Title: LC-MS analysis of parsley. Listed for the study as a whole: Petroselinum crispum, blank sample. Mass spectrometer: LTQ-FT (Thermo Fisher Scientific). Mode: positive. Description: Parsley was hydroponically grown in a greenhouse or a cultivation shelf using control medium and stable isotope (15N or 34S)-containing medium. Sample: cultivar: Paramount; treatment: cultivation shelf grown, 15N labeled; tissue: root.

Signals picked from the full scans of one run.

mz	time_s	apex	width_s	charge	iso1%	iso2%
235.1698	5402	1.3e4	11	-	-	-
373.1780	5410	2.0e4	20	1	18	5
352.2487	5410	1.8e4	20	1	16	-
235.1695	5410	1.8e4	12	1	11	-
419.2912	5410	1.4e4	25	1	21	-
357.2040	5412	2.2e4	20	1	13	-
385.1647	5424	1.3e4	21	1	20	-
841.4212	5431	2.3e4	19	1	43	9
783.5757	5438	3.1e4	328	-	-	-
282.2794	5438	2.0e4	10	-	-	-
619.4269	5446	2.8e4	16	1	29	5
523.2999	5446	1.6e4	18	1	23	-
302.2119	5451	5.9e4	11	1	16	1
282.2797	5451	3.8e4	19	1	14	-
284.2014	5456	6.1e4	24	1	13	-
544.3804	5456	2.2e4	13	1	26	-
503.3535	5456	1.5e4	16	1	25	-
614.4978	5459	6.8e4	21	1	35	3
573.4717	5459	3.0e4	19	1	28	-
295.2274	5464	2.2e4	13	1	15	-
327.2717	5467	8.3e4	82	1	4	1
286.2171	5472	4.1e4	19	1	14	-
328.2756	5475	1.4e4	68	-	-	-
354.3196	5480	1.7e4	93	-	-	-
382.2600	5486	1.5e4	19	1	13	-
473.2548	5491	2.6e4	19	1	16	-
282.2798	5500	2.8e4	28	1	14	-
435.1979	5506	3.7e4	17	1	15	-
389.1131	5509	1.3e4	23	1	16	10
380.2442	5511	2.2e4	20	1	12	-
394.2599	5511	1.9e4	17	1	12	-
536.2665	5536	2.5e4	16	1	21	-
522.2510	5536	2.1e4	16	1	22	-
475.3780	5536	1.9e4	25	1	17	-
505.2241	5536	1.4e4	16	1	19	-
273.1857	5539	2.1e4	19	1	11	-
362.2335	5550	5.3e4	19	1	15	-
259.1700	5550	2.1e4	14	1	12	-
615.4830	5550	1.7e4	19	1	26	4
328.2757	5550	1.4e4	66	-	-	-
345.2069	5560	4.8e4	22	1	16	-
303.1962	5560	2.8e4	19	1	11	-
386.2337	5560	2.8e4	16	1	14	-
243.1749	5560	1.6e4	22	1	11	-
473.2550	5569	2.6e4	22	1	17	-
377.1923	5574	1.9e4	19	1	13	-
754.5411	5577	1.8e4	333	-	-	-
327.2720	5580	8.8e4	169	-	-	-
354.3197	5580	1.7e4	188	-	-	-
193.0863	5588	2.3e4	8	-	-	-
422.2180	5601	9.3e4	26	1	19	1
436.2340	5601	3.6e4	26	1	16	-
461.2295	5601	1.7e4	23	1	21	-
475.2448	5604	8.6e4	23	1	22	1
803.3268	5604	4.2e4	16	1	32	7
357.2068	5606	1.8e4	29	1	15	-
827.4081	5614	4.3e4	34	1	33	7
827.3891	5619	6.2e4	21	1	34	5
382.2597	5619	6.1e4	19	1	16	-
403.1893	5619	4.3e4	19	1	14	4
387.2153	5619	2.4e4	19	1	17	-
396.2754	5622	3.9e4	16	1	14	-
287.2014	5636	1.7e4	11	-	-	-
407.1138	5641	1.4e4	16	1	14	-
287.2013	5644	2.0e4	11	1	14	-
328.2756	5655	1.6e4	87	-	-	-
327.2721	5666	9.0e4	31	-	-	-
527.3534	5690	9.4e4	15	1	31	4
467.3319	5690	6.2e4	15	1	29	3
628.4018	5690	5.4e4	15	1	32	4
587.3753	5690	3.4e4	15	1	30	5
285.1855	5690	2.9e4	20	1	15	-
555.4609	5690	1.6e4	20	1	33	-
284.2016	5690	1.6e4	23	1	17	-
568.3807	5690	1.6e4	15	1	27	-
485.3428	5690	1.5e4	15	1	24	-
667.5903	5690	1.3e4	20	1	35	10
505.3175	5698	1.4e4	18	1	31	-
327.2719	5703	9.1e4	39	-	-	-
391.2640	5703	5.7e4	21	1	20	3
259.1700	5708	1.5e4	19	1	10	-
359.2227	5719	4.3e4	26	1	15	2
205.1956	5719	1.7e4	13	-	-	-
365.1920	5727	3.7e4	24	1	13	-
527.3538	5732	6.1e4	15	1	28	3
243.1749	5732	3.6e4	21	1	11	-
205.1955	5734	3.1e4	21	1	11	-
485.3429	5734	2.3e4	15	1	28	-
328.2756	5742	1.5e4	50	-	-	-
731.5389	5745	2.1e4	424	-	-	-
284.2018	5780	2.6e4	18	1	12	-
413.1974	5780	1.9e4	16	1	15	-
485.3431	5782	5.3e4	18	1	26	3
527.3543	5782	4.8e4	16	1	22	4
467.3325	5782	3.3e4	16	1	23	-
555.4616	5782	2.1e4	21	1	27	-
526.3703	5785	1.4e4	18	1	26	-
379.2412	5806	2.1e4	16	1	14	-
603.3969	5814	2.0e4	23	1	28	-
483.3232	5814	1.4e4	36	1	17	-
